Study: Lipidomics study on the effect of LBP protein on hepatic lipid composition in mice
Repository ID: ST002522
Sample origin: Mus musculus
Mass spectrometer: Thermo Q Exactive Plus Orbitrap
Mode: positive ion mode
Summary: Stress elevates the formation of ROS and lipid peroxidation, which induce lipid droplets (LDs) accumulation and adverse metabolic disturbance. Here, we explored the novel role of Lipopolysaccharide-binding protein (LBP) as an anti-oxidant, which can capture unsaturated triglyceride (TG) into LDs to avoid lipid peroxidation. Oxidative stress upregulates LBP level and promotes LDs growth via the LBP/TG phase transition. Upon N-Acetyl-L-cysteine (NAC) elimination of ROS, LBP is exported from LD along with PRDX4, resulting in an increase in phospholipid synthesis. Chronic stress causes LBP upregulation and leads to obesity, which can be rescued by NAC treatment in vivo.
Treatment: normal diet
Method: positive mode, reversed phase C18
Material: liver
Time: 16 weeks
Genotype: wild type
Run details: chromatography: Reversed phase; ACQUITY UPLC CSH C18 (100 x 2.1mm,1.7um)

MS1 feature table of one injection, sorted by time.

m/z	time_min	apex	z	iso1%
946.8832	19.67	1.2e5	-	-
272.2312	19.67	1.0e5	-	-
257.2122	19.67	9.7e4	-	-
310.3116	19.67	9.6e4	-	-
852.8823	19.67	9.4e4	-	-
992.9605	19.67	8.9e4	-	-
256.2361	19.67	7.5e4	-	-
898.7892	19.70	1.3e5	-	-
873.7790	19.70	1.2e5	-	-
897.8620	19.70	1.1e5	-	-
483.4104	19.70	8.7e4	-	-
456.3928	19.70	8.3e4	-	-
321.2429	19.72	1.0e5	-	-
500.3971	19.72	1.0e5	-	-
230.1027	19.72	9.7e4	-	-
760.2245	19.72	9.7e4	-	-
518.3712	19.72	8.4e4	-	-
606.5570	19.72	8.3e4	-	-
287.1502	19.72	8.2e4	-	-
439.2150	19.72	7.5e4	-	-
427.3075	19.72	7.5e4	-	-
285.1551	19.74	1.4e5	-	-
282.2520	19.76	1.3e5	-	-
295.1546	19.76	9.7e4	-	-
941.7332	19.76	8.4e4	-	-
211.1702	19.79	1.0e5	-	-
219.1753	19.79	9.7e4	-	-
228.2696	19.79	9.5e4	-	-
222.1498	19.79	9.4e4	-	-
311.1863	19.79	8.7e4	-	-
313.2173	19.79	7.9e4	-	-
312.2629	19.81	9.1e4	-	-
411.3484	19.81	9.0e4	-	-
917.7188	19.81	8.5e4	-	-
341.1972	19.81	8.0e4	-	-
446.3494	19.83	1.1e5	-	-
300.2909	19.83	8.3e4	-	-
527.4373	19.86	1.1e5	-	-
385.3382	19.86	1.1e5	-	-
483.4104	19.86	1.1e5	-	-
766.5843	19.86	9.2e4	-	-
327.0093	19.86	8.9e4	-	-
243.1966	19.88	8.9e4	-	-
764.5776	19.90	6.5e5	-	-
750.5620	19.90	4.5e5	-	-
380.2154	19.90	3.4e5	-	-
540.4495	19.90	1.8e5	-	-
302.3065	19.90	1.2e5	-	-
404.3024	19.90	1.1e5	-	-
852.7269	19.90	1.0e5	-	-
642.5693	19.90	9.8e4	-	-
372.3122	19.90	8.2e4	-	-
285.1708	19.92	1.0e5	-	-
321.2426	19.92	8.4e4	-	-
853.7313	19.95	2.6e5	1	63
828.7169	19.95	1.2e5	-	-
415.2133	19.95	1.1e5	-	-
505.3948	19.95	1.1e5	-	-
280.0729	19.95	9.6e4	-	-
759.2262	19.95	9.6e4	-	-
202.1082	19.95	9.4e4	-	-
254.2489	19.95	9.1e4	-	-
220.0402	19.95	9.1e4	-	-
233.1546	19.95	8.7e4	-	-
544.4231	19.95	7.3e4	-	-
329.0064	19.97	8.7e4	-	-
270.0439	19.97	8.5e4	-	-
503.4158	19.97	8.5e4	-	-
241.1081	19.97	7.6e4	-	-
549.4908	19.97	7.4e4	-	-
228.1060	19.99	1.4e6	-	-
824.8654	19.99	1.7e5	-	-
914.7070	19.99	1.2e5	-	-
343.1553	19.99	1.2e5	-	-
584.4762	19.99	1.1e5	-	-
523.4749	19.99	1.1e5	-	-
272.2595	19.99	1.1e5	-	-
1055.3035	19.99	1.1e5	-	-
273.1707	19.99	9.5e4	-	-
360.2758	19.99	9.3e4	-	-
979.6245	19.99	9.0e4	-	-
909.7895	19.99	8.1e4	-	-
339.2179	19.99	7.5e4	-	-
916.7211	20.01	1.1e5	-	-
261.0670	20.01	1.0e5	-	-
275.2786	20.01	9.3e4	-	-
371.3171	20.01	9.3e4	-	-
206.4469	20.01	8.4e4	-	-
256.2362	20.01	7.4e4	-	-
852.8821	20.04	1.4e5	-	-
853.9045	20.04	1.4e5	-	-
207.1753	20.04	1.1e5	-	-
213.4551	20.04	1.0e5	-	-
840.7959	20.04	9.8e4	-	-
247.1702	20.04	9.5e4	-	-
295.1547	20.04	8.8e4	-	-
611.5482	20.04	8.3e4	-	-
573.9027	20.04	8.1e4	-	-
532.3871	20.06	1.8e5	-	-
301.5459	20.06	1.8e5	-	-
230.2488	20.06	1.2e5	-	-
469.3546	20.06	1.2e5	-	-
408.3703	20.06	8.8e4	-	-
518.3715	20.06	8.7e4	-	-
277.1809	20.06	8.0e4	-	-
373.3116	20.06	7.8e4	-	-
229.1808	20.06	7.7e4	-	-
311.1275	20.08	3.5e5	-	-
439.3821	20.08	1.2e5	-	-
976.9315	20.08	1.2e5	-	-
447.3494	20.08	9.1e4	-	-
640.5551	20.08	8.9e4	-	-
370.2966	20.11	1.1e5	-	-
252.2333	20.11	1.0e5	-	-
614.5391	20.11	8.7e4	-	-
1054.3022	20.11	8.1e4	-	-
939.9093	20.11	8.0e4	-	-
229.1092	20.13	2.1e5	-	-
233.2275	20.13	1.0e5	-	-
313.2172	20.13	8.4e4	-	-
639.5782	20.13	8.3e4	-	-
483.4103	20.13	8.1e4	-	-
223.2065	20.13	7.6e4	-	-
413.2680	20.15	1.8e5	-	-
340.2946	20.15	1.2e5	-	-
898.7903	20.15	1.1e5	-	-
269.1390	20.15	9.0e4	-	-
908.2621	20.15	8.7e4	-	-
329.0064	20.15	8.0e4	-	-
642.5699	20.20	9.6e4	-	-
411.3485	20.20	8.4e4	-	-
852.7267	20.22	9.7e4	-	-
309.1708	20.22	7.5e4	-	-
262.0514	20.24	3.3e5	-	-
854.7339	20.24	1.3e5	-	-
290.2701	20.24	1.0e5	-	-
901.8090	20.24	9.3e4	-	-
201.1130	20.24	8.8e4	-	-
526.4335	20.27	3.5e5	-	-
237.0840	20.27	2.4e5	-	-
366.1997	20.27	2.2e5	-	-
432.2825	20.27	2.2e5	-	-
210.1345	20.27	2.0e5	-	-
210.0807	20.27	2.0e5	-	-
388.2558	20.27	1.9e5	-	-
344.2293	20.27	1.8e5	-	-
658.5141	20.27	1.5e5	-	-
370.3330	20.27	1.3e5	-	-
600.4718	20.27	1.2e5	-	-
946.8832	20.27	9.6e4	-	-
485.3618	20.27	9.5e4	-	-
305.1587	20.27	9.4e4	-	-
246.2437	20.27	9.1e4	-	-
427.8062	20.27	9.0e4	-	-
239.1500	20.27	8.3e4	-	-
420.9905	20.29	1.3e5	-	-
283.1765	20.29	8.7e4	-	-
369.3008	20.29	7.3e4	-	-
243.0204	20.31	3.3e5	-	-
455.3388	20.31	9.4e4	-	-
428.9208	20.31	7.9e4	-	-
907.2635	20.31	7.6e4	-	-
232.0625	20.33	1.6e5	-	-
925.7486	20.33	1.4e5	-	-
346.8999	20.33	9.1e4	-	-
249.1497	20.33	8.1e4	-	-
306.9742	20.33	7.7e4	-	-
310.0099	20.36	2.2e5	-	-
393.1019	20.36	1.3e5	-	-
335.8700	20.36	1.1e5	-	-
873.7352	20.38	1.4e6	1	59
365.1071	20.38	1.3e6	1	16
899.7514	20.38	4.9e5	1	59
277.9114	20.38	4.2e5	-	-
308.8598	20.38	1.7e5	-	-
403.8581	20.38	1.0e5	-	-
846.7075	20.40	4.0e5	-	-
871.7194	20.40	3.4e5	-	-
520.3355	20.40	2.5e5	-	-
476.3089	20.40	2.4e5	-	-
228.2698	20.40	2.4e5	-	-
564.3619	20.40	2.2e5	-	-
608.3891	20.40	1.8e5	-	-
261.1324	20.40	1.4e5	-	-
652.4160	20.40	1.3e5	-	-
345.8991	20.43	6.0e5	-	-
218.9210	20.43	1.6e5	-	-
312.8900	20.43	1.6e5	-	-
433.0953	20.43	1.3e5	-	-
903.7704	20.43	1.2e5	-	-
314.8867	20.43	1.0e5	-	-
358.2602	20.43	8.3e4	-	-
295.9580	20.45	5.6e5	-	-
243.9430	20.45	9.4e4	-	-
278.8946	20.45	8.7e4	-	-
216.9239	20.47	4.5e5	-	-
448.8658	20.47	9.0e4	-	-
281.9059	20.47	7.9e4	-	-
345.9405	20.47	7.9e4	-	-
363.9456	20.50	2.1e5	-	-
